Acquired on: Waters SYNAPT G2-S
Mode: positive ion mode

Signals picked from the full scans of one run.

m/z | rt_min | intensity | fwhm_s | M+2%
360.913 | 4.58 | 2.4e2 | 15 | -
331.213 | 4.58 | 2.1e2 | 11 | -
201.888 | 4.58 | 1.8e2 | 9 | -
346.939 | 4.58 | 1.7e2 | 10 | -
232.990 | 4.60 | 5.0e2 | 10 | -
248.932 | 4.60 | 2.5e2 | 10 | -
226.940 | 4.60 | 2.0e2 | 13 | -
228.937 | 4.60 | 2.0e2 | 11 | -
456.877 | 4.60 | 1.9e2 | 14 | -
398.912 | 4.60 | 1.9e2 | 17 | -
306.912 | 4.62 | 4.2e2 | 30 | -
244.940 | 4.62 | 3.9e2 | 9 | -
178.957 | 4.62 | 2.8e2 | 12 | -
268.947 | 4.62 | 2.3e2 | 16 | -
425.932 | 4.62 | 1.7e2 | 12 | -
209.985 | 4.64 | 4.1e2 | 8 | -
234.988 | 4.64 | 3.4e2 | 7 | -
168.967 | 4.64 | 3.0e2 | 9 | -
284.925 | 4.64 | 2.9e2 | 10 | -
259.964 | 4.64 | 2.5e2 | 42 | -
142.966 | 4.64 | 2.4e2 | 22 | -
366.930 | 4.64 | 2.4e2 | 6 | -
426.904 | 4.64 | 2.4e2 | 20 | -
170.998 | 4.64 | 2.1e2 | 8 | -
416.842 | 4.64 | 1.9e2 | 11 | -
506.318 | 4.64 | 1.8e2 | 7 | -
198.957 | 4.64 | 1.7e2 | 8 | -
306.901 | 4.66 | 3.0e2 | 18 | -
210.989 | 4.66 | 2.4e2 | 15 | -
238.998 | 4.66 | 2.1e2 | 9 | -
286.930 | 4.66 | 2.0e2 | 18 | -
162.047 | 4.66 | 1.9e2 | 20 | -
283.888 | 4.66 | 1.8e2 | 9 | -
300.940 | 4.67 | 3.1e2 | 28 | -
234.947 | 4.67 | 2.6e2 | 12 | -
190.982 | 4.67 | 1.7e2 | 18 | -
359.892 | 4.69 | 5.4e2 | 14 | -
250.912 | 4.69 | 4.0e2 | 16 | -
148.962 | 4.69 | 2.7e2 | 9 | -
205.919 | 4.71 | 2.2e2 | 33 | -
274.932 | 4.71 | 2.2e2 | 9 | -
311.883 | 4.71 | 2.0e2 | 12 | -
272.888 | 4.71 | 1.9e2 | 15 | -
190.933 | 4.71 | 1.7e2 | 6 | -
246.935 | 4.72 | 3.8e2 | 7 | -
296.916 | 4.72 | 3.4e2 | 15 | -
400.916 | 4.72 | 3.1e2 | 12 | -
122.969 | 4.72 | 2.5e2 | 81 | -
445.266 | 4.72 | 2.2e2 | 14 | -
380.899 | 4.72 | 2.0e2 | 6 | -
360.891 | 4.72 | 1.7e2 | 23 | -
268.922 | 4.74 | 5.1e2 | 21 | -
174.967 | 4.74 | 4.7e2 | 30 | -
282.941 | 4.74 | 2.6e2 | 11 | -
205.909 | 4.74 | 2.3e2 | 26 | -
366.876 | 4.74 | 2.1e2 | 27 | -
492.818 | 4.74 | 1.9e2 | 32 | -
241.019 | 4.74 | 1.9e2 | 9 | -
132.966 | 4.74 | 1.9e2 | 26 | -
197.998 | 4.74 | 1.6e2 | 8 | -
269.951 | 4.76 | 2.6e2 | 18 | -
328.890 | 4.76 | 2.1e2 | 9 | -
198.940 | 4.76 | 2.0e2 | 28 | -
206.954 | 4.76 | 1.6e2 | 6 | -
258.965 | 4.78 | 4.5e2 | 36 | -
257.970 | 4.78 | 4.0e2 | 14 | -
131.931 | 4.78 | 2.2e2 | 29 | -
192.974 | 4.78 | 2.0e2 | 11 | -
125.987 | 4.79 | 9.5e2 | 61 | -
254.921 | 4.79 | 8.9e2 | 61 | -
280.098 | 4.79 | 4.1e2 | 8 | -
158.962 | 4.79 | 2.8e2 | 28 | -
221.977 | 4.79 | 2.6e2 | 32 | -
384.930 | 4.79 | 2.6e2 | 31 | -
129.015 | 4.79 | 2.6e2 | 12 | -
212.964 | 4.79 | 2.1e2 | 10 | -
367.886 | 4.79 | 1.9e2 | 5 | -
395.878 | 4.79 | 1.8e2 | 23 | -
273.166 | 4.79 | 1.6e2 | 11 | -
204.927 | 4.79 | 1.6e2 | 8 | -
170.991 | 4.81 | 3.1e2 | 27 | -
335.169 | 4.81 | 2.2e2 | 11 | -
378.920 | 4.81 | 1.8e2 | 9 | -
131.951 | 4.81 | 1.8e2 | 28 | -
399.855 | 4.81 | 1.7e2 | 9 | -
122.020 | 4.83 | 3.2e2 | 24 | -
240.924 | 4.83 | 2.8e2 | 12 | -
268.908 | 4.83 | 2.2e2 | 15 | -
398.914 | 4.83 | 1.8e2 | 6 | -
132.004 | 4.84 | 7.0e2 | 17 | -
140.961 | 4.84 | 5.1e2 | 7 | -
248.937 | 4.84 | 2.4e2 | 8 | -
251.914 | 4.84 | 2.3e2 | 12 | -
318.892 | 4.84 | 1.7e2 | 13 | -
370.902 | 4.87 | 4.4e2 | 42 | -
272.945 | 4.87 | 3.5e2 | 8 | -
226.939 | 4.87 | 2.8e2 | 28 | -
430.887 | 4.87 | 2.7e2 | 8 | -
274.936 | 4.87 | 2.3e2 | 12 | -
394.885 | 4.87 | 1.9e2 | 11 | -
